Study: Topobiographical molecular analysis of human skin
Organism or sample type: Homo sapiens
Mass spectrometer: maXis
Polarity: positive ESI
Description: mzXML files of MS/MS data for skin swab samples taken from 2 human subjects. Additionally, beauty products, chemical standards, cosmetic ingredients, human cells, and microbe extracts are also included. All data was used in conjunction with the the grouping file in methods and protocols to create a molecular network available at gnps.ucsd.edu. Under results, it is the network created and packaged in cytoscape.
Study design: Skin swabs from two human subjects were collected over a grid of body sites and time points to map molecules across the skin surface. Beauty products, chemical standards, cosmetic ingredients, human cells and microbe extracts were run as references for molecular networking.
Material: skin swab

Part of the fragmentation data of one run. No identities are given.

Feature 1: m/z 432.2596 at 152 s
strong (>30%): 133.084 415.252
medium (5-30%): 177.109 265.164 309.192 327.200 416.253 417.253
weak (<5%): 178.115 221.138 233.075 284.168 353.212 371.227

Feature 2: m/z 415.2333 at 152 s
strong (>30%): 133.084 177.110
medium (5-30%): 107.046 178.116 191.173 221.140 222.139 238.091 250.073 294.776 309.188 371.222 372.233 401.225

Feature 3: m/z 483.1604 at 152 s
strong (>30%): 137.059 138.063 150.096 192.977 197.018 225.114 237.091 250.063 253.085 283.093 288.147 313.015 315.120 394.234

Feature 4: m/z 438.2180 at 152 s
strong (>30%): 97.027 109.102 135.027 157.000 169.116 225.148 236.095 237.113 259.076 337.098 354.949 359.107 398.116 401.675

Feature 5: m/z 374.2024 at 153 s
strong (>30%): 145.067 189.092 233.118 321.170
medium (5-30%): 99.025 101.039 103.019 146.067 147.046 191.071 234.120 277.145 322.174
weak (<5%): 323.171

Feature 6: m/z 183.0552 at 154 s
strong (>30%): 123.043 140.044 155.069
medium (5-30%): 95.046 97.027 107.010 113.963 124.047 125.020 125.055 141.050 144.047 156.070 181.048

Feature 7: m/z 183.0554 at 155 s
strong (>30%): 123.043 155.068
medium (5-30%): 95.047 124.044 140.046 156.071 181.047
weak (<5%): 113.959 121.100 125.021 125.056 125.095 163.074 181.079

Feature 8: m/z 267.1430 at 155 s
strong (>30%): 93.067 105.068 111.040 125.053 127.116 139.074 173.094 179.141 200.063 207.103 226.091 231.120 247.023 250.150

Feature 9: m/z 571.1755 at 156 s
strong (>30%): 181.047
medium (5-30%): 140.045 153.050 181.082 182.049 199.057 207.095 239.091 241.068 319.119 325.153 337.109 343.100 569.192

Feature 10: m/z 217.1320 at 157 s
strong (>30%): 97.099 105.030 107.084 125.093 181.080 215.083
medium (5-30%): 109.100 113.098 125.053 131.000 139.076 177.038 183.099 198.183

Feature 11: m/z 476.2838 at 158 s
strong (>30%): 459.276
medium (5-30%): 133.084 177.110 221.137 235.094 265.165 267.152 309.191 391.114 415.249 460.277 461.273
weak (<5%): 239.142 452.189

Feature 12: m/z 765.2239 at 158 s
strong (>30%): 121.107 129.055 217.079 223.094 235.094 247.108 265.103 266.101 311.118 371.138 386.113 397.113 421.184 612.207

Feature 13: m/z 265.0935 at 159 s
strong (>30%): 105.031 115.052 117.067 123.081 159.077 173.059 205.082 207.095 217.081 249.109 249.141
medium (5-30%): 178.074 209.112 231.054

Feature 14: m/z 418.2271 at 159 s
strong (>30%): 147.046 365.197
medium (5-30%): 99.024 101.040 103.020 145.066 189.092 191.071 233.117 235.098 277.145 321.171 366.200 367.195

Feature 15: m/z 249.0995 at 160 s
strong (>30%): 115.052 116.058 129.067 135.077 141.068 145.061 161.061 161.090 175.073 187.074 197.043 204.073 219.098 231.098

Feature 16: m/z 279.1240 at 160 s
strong (>30%): 115.052 211.072 225.088 237.090 267.090
medium (5-30%): 107.047 128.060 152.054 155.057 199.074 205.065 212.079 258.081 263.120

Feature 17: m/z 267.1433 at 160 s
strong (>30%): 249.110
medium (5-30%): 91.053 115.053 145.059 159.078 173.059 187.074 207.098 215.102 219.094 231.099 249.145 250.111 265.138

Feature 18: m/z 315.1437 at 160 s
strong (>30%): 105.032 149.058 211.073 279.135
medium (5-30%): 150.059 177.088 178.093 212.078 225.089 237.087 241.085 253.115 280.140 297.144

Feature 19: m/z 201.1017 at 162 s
strong (>30%): 101.057 111.042 129.053
medium (5-30%): 107.083 123.083 143.069 147.062 150.066 151.066 155.104 156.050 167.066 183.100 199.127

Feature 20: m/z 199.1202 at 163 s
strong (>30%): 101.057 111.044 111.078 129.052 135.948 137.097 141.020 151.047 155.100 171.068 173.063 174.980 183.112 189.131

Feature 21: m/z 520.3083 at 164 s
strong (>30%): 503.304 504.307
medium (5-30%): 133.084 149.056 177.110 207.075 221.140 265.156 281.134 309.186 353.210 498.498 505.310 507.494

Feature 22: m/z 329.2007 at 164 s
strong (>30%): 105.032 149.056
medium (5-30%): 127.077 137.058 155.106 158.092 170.084 175.121 229.121 250.067 269.183 286.283 311.209 327.172

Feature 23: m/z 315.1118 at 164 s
strong (>30%): 105.031 149.058 177.090
medium (5-30%): 133.064 143.098 150.062 165.078 175.157 191.105 205.125 209.126 260.027 281.132 313.161

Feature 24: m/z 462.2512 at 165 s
strong (>30%): 147.046 191.072 409.223
medium (5-30%): 103.019 145.066 189.092 233.119 235.098 279.123 367.175 410.225 411.223
weak (<5%): 148.047 192.073

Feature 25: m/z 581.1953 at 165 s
strong (>30%): 233.114 401.156 403.172
medium (5-30%): 145.063 183.062 201.089 203.065 218.093 267.153 337.101 402.161 404.176 419.167 420.173

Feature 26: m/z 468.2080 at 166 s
strong (>30%): 145.079 248.071 261.035 278.098 311.146 325.133 343.104 345.166 363.135 415.134 435.220 459.260 465.176 466.102

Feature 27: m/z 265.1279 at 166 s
strong (>30%): 109.106 119.085 130.051 131.082 142.068 143.080 159.120 175.080 187.108 189.123 211.169 220.093 231.132 249.150

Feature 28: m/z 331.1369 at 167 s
strong (>30%): 149.058 151.073 189.091 285.110 287.126
medium (5-30%): 105.032 137.058 150.061 163.074 165.067 253.120 255.100 281.113 313.139

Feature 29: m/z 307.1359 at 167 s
strong (>30%): 91.054 108.015 110.034 114.103 122.072 163.107 167.069 173.084 181.050 241.076 279.027 286.068 289.139 305.140

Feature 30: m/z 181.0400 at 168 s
strong (>30%): 95.011 153.051 159.969 171.061
medium (5-30%): 109.100 119.085 123.006 123.972 128.059 135.077 137.098 139.957 144.087 165.097

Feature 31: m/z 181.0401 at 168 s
strong (>30%): 153.052 171.064
medium (5-30%): 105.070 110.034 123.051 123.078 125.058 132.049 138.044 150.056 154.057 160.054 162.059 165.091

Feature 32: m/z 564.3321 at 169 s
strong (>30%): 547.330 548.330
medium (5-30%): 133.085 177.110 181.047 251.122 265.135 307.149 319.094 337.104 365.136 459.273 498.997 549.338

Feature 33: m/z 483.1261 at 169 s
strong (>30%): 181.047
medium (5-30%): 153.053 177.050 182.054 199.060 231.062 283.076 283.148 313.095 325.086 325.117 337.106 343.096 481.266

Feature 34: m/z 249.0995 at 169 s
strong (>30%): 107.081 115.057 141.067 144.050 160.082 174.064 187.071 204.073 211.132 212.054 212.120 231.100 241.107 247.089

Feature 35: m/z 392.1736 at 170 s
strong (>30%): 260.148
medium (5-30%): 160.060 172.058 173.064 177.089 188.052 189.062 191.083 247.089 251.045 261.149 377.327
weak (<5%): 151.039 265.146

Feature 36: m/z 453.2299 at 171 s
strong (>30%): 145.065 147.046
medium (5-30%): 99.021 101.042 103.020 104.024 121.029 148.047 165.054 189.093 191.072 192.074 233.118 235.097

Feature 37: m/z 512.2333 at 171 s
strong (>30%): 149.041 181.047 493.245 509.322
medium (5-30%): 456.253 494.249

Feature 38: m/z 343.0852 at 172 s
strong (>30%): 105.031 163.074 181.047
medium (5-30%): 155.068 164.077 182.051 325.090 341.187
weak (<5%): 95.046 106.035 140.045 250.058 295.062 341.149

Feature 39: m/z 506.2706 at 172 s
strong (>30%): 147.045 453.251
medium (5-30%): 101.038 103.020 145.070 181.040 189.093 191.074 235.097 265.140 279.121 335.152 454.252 455.247

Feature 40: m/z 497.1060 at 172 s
strong (>30%): 181.047
medium (5-30%): 125.055 140.045 182.052 199.058 325.091 337.102 343.099 344.104
weak (<5%): 108.021 153.054 200.060 338.103 495.180

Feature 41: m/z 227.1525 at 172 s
strong (>30%): 109.099 123.077 127.110 149.129 151.111 169.121 191.142 209.151
medium (5-30%): 105.068 110.102 127.074 133.099 147.118 149.093

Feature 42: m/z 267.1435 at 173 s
strong (>30%): 184.100 265.139
medium (5-30%): 101.057 121.096 135.082 149.052 156.072 186.099 191.104 219.053 231.133 233.115 233.161 249.146

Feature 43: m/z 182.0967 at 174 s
strong (>30%): 163.131
medium (5-30%): 107.069 154.073 164.135
weak (<5%): 100.989 108.070 113.025 131.035 163.027 175.062

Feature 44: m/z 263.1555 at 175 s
strong (>30%): 182.104
medium (5-30%): 154.072 163.024 175.061 183.108 193.069 217.049 219.089 235.059 261.108
weak (<5%): 128.058 181.936 234.062 243.113

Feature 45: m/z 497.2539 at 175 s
strong (>30%): 147.046 191.071
medium (5-30%): 101.003 101.039 103.020 145.066 148.046 189.092 192.073 233.118 235.098 277.140 279.126 337.101

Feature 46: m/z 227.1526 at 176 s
strong (>30%): 109.099 123.079 127.110 133.100 151.110 191.140 209.151
medium (5-30%): 125.096 127.072 149.130 167.143 169.119 173.132 210.153

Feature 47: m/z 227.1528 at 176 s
strong (>30%): 151.110 191.140 209.151
medium (5-30%): 99.042 109.100 123.080 125.095 127.110 133.098 149.128 153.089 169.120 173.129 210.154

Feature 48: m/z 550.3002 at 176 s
strong (>30%): 103.021 147.045 233.117 235.097 267.152 285.129 286.132 497.275 498.279
medium (5-30%): 145.067 191.071 323.149 455.233 499.278

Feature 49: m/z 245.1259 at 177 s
strong (>30%): 125.095 171.099 189.110 219.084 227.128
medium (5-30%): 91.051 95.084 97.100 123.079 133.100 135.078 143.104 190.117 226.143

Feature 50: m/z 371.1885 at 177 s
strong (>30%): 133.100 137.094 191.142 209.150
medium (5-30%): 105.067 115.053 121.099 122.072 134.103 135.079 149.132 192.143 210.156 369.221

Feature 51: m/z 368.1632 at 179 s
strong (>30%): 236.136 366.136
medium (5-30%): 136.050 148.048 149.057 218.126 219.130 237.142 365.134
weak (<5%): 194.024 207.094 208.096 315.192 365.358

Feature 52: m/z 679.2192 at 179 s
strong (>30%): 337.102 365.134
medium (5-30%): 210.079 235.051 241.036 334.701 335.141 338.104 343.248 364.337 366.136 367.200 383.196 431.146

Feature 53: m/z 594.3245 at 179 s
strong (>30%): 147.045 541.301
medium (5-30%): 103.020 145.066 148.046 191.071 235.098 265.104 279.124 323.148 367.177 499.254 542.305 543.304

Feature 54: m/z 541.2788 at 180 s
strong (>30%): 147.045 191.071
medium (5-30%): 101.006 103.019 119.014 133.084 145.065 148.047 189.092 235.096 277.143 279.125
weak (<5%): 99.025 190.096

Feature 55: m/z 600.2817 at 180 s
strong (>30%): 205.084 265.104 581.297
medium (5-30%): 145.061 167.068 173.058 190.060 206.090 217.085 235.095 401.154 402.159 519.164 582.299

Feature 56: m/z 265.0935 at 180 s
strong (>30%): 173.058 190.061 205.084 217.084
medium (5-30%): 102.045 115.052 128.062 130.040 145.062 147.041 203.067 206.088 209.114 235.095

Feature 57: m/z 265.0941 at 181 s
strong (>30%): 173.058 190.060 205.083 209.115
medium (5-30%): 115.051 117.067 128.060 145.062 156.056 174.062 203.069 217.084 235.090 249.147

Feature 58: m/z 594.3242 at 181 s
strong (>30%): 103.019 147.046 205.082 235.099 265.105 541.299 542.304
medium (5-30%): 173.058 181.047 191.073 279.126 307.155 337.101 401.155

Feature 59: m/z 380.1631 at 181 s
strong (>30%): 248.137
medium (5-30%): 121.062 149.056 150.064 185.111 217.077 249.139
weak (<5%): 123.042 167.064 209.079 221.112 267.115 365.103 378.209

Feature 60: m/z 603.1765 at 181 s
strong (>30%): 241.086 291.115 365.132 600.305 601.306
medium (5-30%): 181.048 235.094 245.070 337.102 366.134 415.163 432.656 441.145 447.142

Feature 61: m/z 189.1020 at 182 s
strong (>30%): 125.094 171.100
medium (5-30%): 97.100 107.083 126.096 135.077 143.105 153.089 172.103
weak (<5%): 91.053 105.031 125.982 154.094 164.996

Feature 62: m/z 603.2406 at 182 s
strong (>30%): 227.057 245.067 415.161
medium (5-30%): 209.047 246.068 263.078 416.165
weak (<5%): 153.020 171.031 210.051 228.060 264.078 417.166 433.174

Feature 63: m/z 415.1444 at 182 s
strong (>30%): 165.016 189.044 209.046 227.059 245.065 263.076
medium (5-30%): 153.022 171.029 191.036 192.038 197.048 229.100 235.130 413.201

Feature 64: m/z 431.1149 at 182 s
strong (>30%): 126.980 138.981 163.076 176.999 243.030 261.038 262.047 263.037 357.260 412.114 413.123 415.115 415.164
medium (5-30%): 414.132

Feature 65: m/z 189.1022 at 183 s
strong (>30%): 125.094 171.100
medium (5-30%): 97.099 107.085 117.078 126.100 134.065 135.078 136.078 143.105 145.055 150.037 153.088 167.973

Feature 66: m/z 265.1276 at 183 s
strong (>30%): 173.059 209.115 217.084 231.139
medium (5-30%): 117.067 119.086 128.058 137.095 190.059 203.070 205.084 210.117 235.093 249.145

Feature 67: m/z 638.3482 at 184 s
strong (>30%): 147.045 585.328 586.329
medium (5-30%): 103.019 145.066 189.092 191.071 235.098 279.123 323.149 367.176 543.282 544.282 587.335

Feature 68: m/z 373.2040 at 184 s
strong (>30%): 193.157 211.166
medium (5-30%): 107.083 109.099 135.116 137.094 175.144 194.161 212.171
weak (<5%): 95.084 111.079 136.119 139.112 151.106

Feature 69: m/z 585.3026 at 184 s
strong (>30%): 147.046 191.070 235.098
medium (5-30%): 102.039 103.020 145.066 146.068 148.044 165.055 233.122 236.103 269.132 279.125 323.146

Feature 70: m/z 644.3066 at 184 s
strong (>30%): 181.050 299.168 305.134 365.146 625.323
medium (5-30%): 175.115 199.060 259.937 283.073 301.098 307.148 443.158 502.204 641.389

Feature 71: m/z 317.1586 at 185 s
strong (>30%): 107.047 149.058
medium (5-30%): 105.032 105.069 133.064 147.077 150.063 177.090 183.103 187.112 221.106 281.157 283.149 300.170

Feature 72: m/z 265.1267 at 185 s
strong (>30%): 127.071 209.116 210.118 231.136 249.143 263.122
medium (5-30%): 105.067 108.087 116.061 131.048 158.992 207.137 217.077 229.139

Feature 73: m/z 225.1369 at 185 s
strong (>30%): 207.136
medium (5-30%): 105.033 107.044 115.073 119.082 121.061 125.093 137.093 149.095 169.123 191.157 208.140 209.150 223.124

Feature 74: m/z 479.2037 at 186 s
strong (>30%): 107.047 133.062 187.109 281.151
medium (5-30%): 131.046 137.057 157.062 162.098 188.113 282.156 299.159 305.156 321.100 331.149

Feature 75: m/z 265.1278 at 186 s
strong (>30%): 109.099 149.093 167.103 189.089 191.107 207.100 209.115 210.121 210.153 229.140 231.132 235.060 249.143 263.123

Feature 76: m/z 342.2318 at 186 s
strong (>30%): 105.032 163.074
medium (5-30%): 106.036 131.104 164.076 175.131 177.106 283.173 291.101 307.150 325.221 326.222
weak (<5%): 117.095 123.038

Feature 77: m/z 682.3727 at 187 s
strong (>30%): 147.045 337.102 365.133 366.137 629.354 630.359
medium (5-30%): 101.039 103.019 191.072 235.098 279.123 323.149 338.104 587.302

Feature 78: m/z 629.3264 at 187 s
strong (>30%): 103.020 147.046 191.073
medium (5-30%): 99.023 101.043 145.065 149.043 181.044 189.089 235.098 236.100 277.135 279.123 323.149

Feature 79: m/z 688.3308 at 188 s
strong (>30%): 153.052 181.046 327.120 349.155 365.134 669.344 670.350 671.333 684.404
medium (5-30%): 345.129 382.721 627.288 631.344 686.421

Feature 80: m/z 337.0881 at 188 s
strong (>30%): 133.083 335.181
medium (5-30%): 105.034 116.069 160.989 204.101 216.109 231.105 235.088 264.156 292.109 315.076 315.838 335.141

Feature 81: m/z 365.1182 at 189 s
strong (>30%): 243.096 248.137
medium (5-30%): 93.067 112.052 145.033 151.022 162.075 181.079 207.100 211.148 249.109 250.136 310.196 345.140

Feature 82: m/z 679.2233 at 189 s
strong (>30%): 337.101 365.133
medium (5-30%): 338.101 339.102 365.192 366.137 367.144
weak (<5%): 99.001 135.082 297.156 335.182 367.205 489.428 504.158

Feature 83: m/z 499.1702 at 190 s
strong (>30%): 99.040 111.008 181.048 185.119 186.029 207.020 219.071 261.108 327.171 337.103 338.103 382.162 445.295 497.181

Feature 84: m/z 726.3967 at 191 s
strong (>30%): 147.045 191.072 673.378 674.382
medium (5-30%): 103.020 145.066 235.097 279.126 323.149 351.179 365.129 367.184 381.098 411.207

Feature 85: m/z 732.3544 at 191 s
strong (>30%): 107.050 123.041 137.125 147.078 266.109 271.169 311.129 391.165 391.212 435.079 439.098 668.196 713.372 714.380

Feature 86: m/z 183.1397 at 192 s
strong (>30%): 156.136
medium (5-30%): 153.050 157.140 181.047
weak (<5%): 97.970 138.029

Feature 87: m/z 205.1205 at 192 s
strong (>30%): 178.119
medium (5-30%): 106.036 123.115 135.081 145.016 163.937 165.050 165.134 169.051 176.102 194.084 195.041 203.066 203.134

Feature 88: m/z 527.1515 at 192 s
strong (>30%): 181.048
medium (5-30%): 125.057 153.053 182.050 185.078 199.057 325.089 343.099
weak (<5%): 110.034 140.045 154.060 275.088 326.089 344.105

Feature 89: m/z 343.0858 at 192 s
strong (>30%): 105.032 163.073
medium (5-30%): 106.037 164.077 181.047 182.051 265.017 283.017 313.106 325.086
weak (<5%): 153.052 239.104 273.111 295.119

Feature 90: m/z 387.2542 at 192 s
strong (>30%): 205.129
medium (5-30%): 105.033 131.106 133.083 151.071 175.132 178.119 181.048 206.132 211.088 233.080 282.081 299.089 369.245

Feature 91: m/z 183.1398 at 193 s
strong (>30%): 156.137
medium (5-30%): 95.083 97.968 100.993 123.009 139.043 157.140 158.143 163.026 181.045 181.131
weak (<5%): 121.098 123.075 163.074
